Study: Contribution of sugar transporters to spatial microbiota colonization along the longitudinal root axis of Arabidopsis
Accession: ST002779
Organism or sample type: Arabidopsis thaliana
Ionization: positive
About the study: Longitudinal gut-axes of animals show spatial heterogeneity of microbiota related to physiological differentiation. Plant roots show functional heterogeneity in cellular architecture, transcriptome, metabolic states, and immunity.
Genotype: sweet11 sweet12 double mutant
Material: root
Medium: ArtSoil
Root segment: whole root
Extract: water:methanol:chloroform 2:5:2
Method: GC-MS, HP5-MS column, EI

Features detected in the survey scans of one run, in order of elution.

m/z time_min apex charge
108.1 16.91 8.8e3 -
121.1 16.91 7.8e3 -
107.0 16.91 7.7e3 -
135.1 16.91 7.2e3 -
94.1 16.91 6.3e3 -
136.1 16.91 4.6e3 -
163.1 16.91 4.0e3 -
119.0 16.91 4.0e3 -
243.1 16.91 3.6e3 -
116.0 16.91 3.0e3 -
335.2 16.92 6.8e3 1
91.0 16.92 6.7e3 -
122.1 16.92 4.9e3 -
299.0 16.92 3.2e3 1
357.1 16.93 3.2e3 1
101.0 16.93 3.1e3 -
202.1 16.95 4.1e3 -
337.2 16.96 7.3e3 1
262.2 16.96 6.5e3 -
189.1 16.96 4.1e3 -
217.1 16.97 1.5e4 -
221.1 16.97 3.1e3 -
336.1 16.97 2.8e3 -
172.0 16.97 2.6e3 -
364.2 16.97 5.5e3 -
394.2 16.97 4.6e3 -
393.2 16.97 3.5e3 -
365.1 16.97 2.5e3 -
305.1 16.97 3.6e3 -
357.2 16.99 1.4e4 1
143.0 17.05 2.3e4 -
81.1 17.05 2.2e4 -
134.0 17.05 2.1e4 -
71.1 17.05 1.9e4 -
171.1 17.05 1.9e4 1
111.1 17.05 1.9e4 -
67.1 17.05 1.7e4 -
84.1 17.05 1.4e4 -
72.1 17.05 1.4e4 -
85.1 17.05 1.4e4 -
109.1 17.05 1.3e4 -
105.0 17.05 1.2e4 -
99.1 17.05 1.2e4 -
89.0 17.05 1.2e4 -
327.2 17.05 1.1e4 1
61.0 17.05 1.1e4 1
70.1 17.05 1.1e4 -
135.1 17.05 9.5e3 -
112.1 17.05 9.3e3 -
173.1 17.05 8.7e3 -
154.1 17.05 7.3e3 -
311.2 17.05 7.2e3 -
121.1 17.05 7.1e3 -
355.3 17.05 7.1e3 -
96.1 17.05 6.8e3 -
174.1 17.05 6.7e3 -
101.0 17.05 6.5e3 -
213.1 17.05 6.4e3 -
107.0 17.05 6.3e3 -
82.1 17.05 6.2e3 -
125.1 17.05 6.0e3 -
283.2 17.05 5.8e3 1
223.2 17.05 5.7e3 -
123.1 17.05 5.4e3 -
68.1 17.05 5.2e3 -
269.2 17.05 5.0e3 -
339.3 17.05 4.6e3 -
189.0 17.05 4.2e3 -
87.0 17.05 4.0e3 -
86.1 17.05 3.9e3 -
210.2 17.05 3.8e3 -
110.0 17.05 3.4e3 -
167.1 17.05 3.2e3 -
273.1 17.05 2.8e3 -
137.0 17.05 2.7e3 -
140.0 17.05 2.7e3 -
88.0 17.05 2.7e3 -
312.2 17.05 2.6e3 -
188.1 17.06 1.2e4 -
241.1 17.06 1.2e4 -
215.1 17.06 1.2e4 -
199.1 17.06 8.6e3 -
229.1 17.06 8.6e3 -
93.0 17.06 7.6e3 -
115.0 17.06 6.2e3 -
113.0 17.06 4.2e3 -
216.1 17.06 4.2e3 -
168.1 17.06 3.9e3 -
139.1 17.06 3.4e3 -
292.1 17.08 5.1e3 -
200.1 17.08 2.9e3 -
293.1 17.08 2.8e3 1
291.1 17.08 1.5e4 -
204.1 17.09 1.4e4 -
190.1 17.09 3.3e3 -
205.1 17.09 4.4e3 -
333.1 17.09 3.4e3 -
422.1 17.09 1.9e4 1
255.1 17.09 1.8e4 1
217.1 17.09 1.8e4 -
369.1 17.09 1.6e4 -
271.1 17.09 1.5e4 1
270.1 17.09 1.3e4 -
318.1 17.09 1.2e4 -
305.1 17.09 1.1e4 -
230.1 17.09 1.1e4 -
239.0 17.09 1.1e4 1
387.1 17.09 7.2e3 1
433.2 17.09 6.9e3 1
181.0 17.09 6.8e3 -
285.0 17.09 6.6e3 -
497.2 17.09 6.6e3 1
169.0 17.09 6.0e3 -
245.1 17.09 5.8e3 -
308.0 17.09 5.2e3 -
306.1 17.09 4.6e3 -
367.1 17.09 3.9e3 1
153.0 17.09 3.7e3 -
231.1 17.09 3.4e3 -
381.1 17.09 3.1e3 -
209.0 17.09 2.8e3 -
409.1 17.09 2.5e3 1
398.1 17.10 1.8e4 1
587.3 17.10 1.6e4 1
344.1 17.10 1.5e4 -
345.1 17.10 1.0e4 -
394.1 17.10 9.0e3 1
370.1 17.10 9.0e3 -
407.1 17.10 8.0e3 1
373.1 17.10 7.3e3 1
225.0 17.10 6.5e3 -
142.0 17.10 5.2e3 -
432.2 17.10 5.1e3 -
383.1 17.10 4.8e3 1
319.1 17.10 4.8e3 -
389.1 17.10 4.7e3 1
281.0 17.10 4.2e3 -
331.1 17.10 3.4e3 -
280.1 17.10 3.2e3 -
375.0 17.10 2.6e3 1
371.1 17.10 4.3e3 1
254.0 17.10 2.7e3 -
332.1 17.10 2.7e3 -
258.1 17.12 4.4e3 -
253.1 17.12 4.0e3 -
226.0 17.12 2.9e3 -
100.0 17.12 1.7e4 -
218.1 17.12 1.3e4 -
115.0 17.12 1.2e4 -
244.1 17.12 1.1e4 -
297.1 17.12 1.1e4 1
155.1 17.12 1.0e4 -
210.1 17.12 1.0e4 -
324.1 17.12 1.0e4 -
259.1 17.12 9.7e3 1
274.1 17.12 9.1e3 -
157.1 17.12 9.0e3 -
216.1 17.12 8.8e3 -
426.2 17.12 7.9e3 1
116.0 17.12 6.4e3 -
346.1 17.12 6.2e3 -
188.1 17.12 5.6e3 -
114.0 17.12 5.2e3 -
141.1 17.12 5.2e3 -
232.1 17.12 4.9e3 -
195.0 17.12 4.7e3 -
102.0 17.12 4.6e3 -
158.0 17.12 4.5e3 -
347.1 17.12 4.1e3 -
172.0 17.12 4.1e3 -
219.1 17.12 4.0e3 -
140.0 17.12 3.8e3 -
93.0 17.12 3.6e3 -
252.1 17.12 3.6e3 -
275.1 17.12 3.2e3 -
170.0 17.12 3.1e3 -
80.0 17.12 3.0e3 -
302.1 17.12 2.8e3 -
179.1 17.12 2.6e3 -
284.0 17.12 2.5e3 -
144.0 17.12 2.5e3 -
112.1 17.12 2.5e3 -
516.3 17.12 1.0e4 1
488.3 17.12 7.5e3 1
154.0 17.12 6.9e3 -
139.0 17.12 6.2e3 -
531.3 17.12 5.4e3 1
182.0 17.12 4.2e3 -
197.0 17.12 3.8e3 -
167.0 17.12 2.6e3 -
262.0 17.19 2.6e3 -
103.0 17.19 2.2e4 1
334.1 17.19 1.9e4 -
172.1 17.19 9.6e3 -
305.1 17.19 4.9e3 -
393.1 17.19 4.5e3 -
235.0 17.19 4.0e3 -
306.1 17.19 2.5e3 -
335.1 17.20 8.7e3 1
394.2 17.20 7.2e3 -
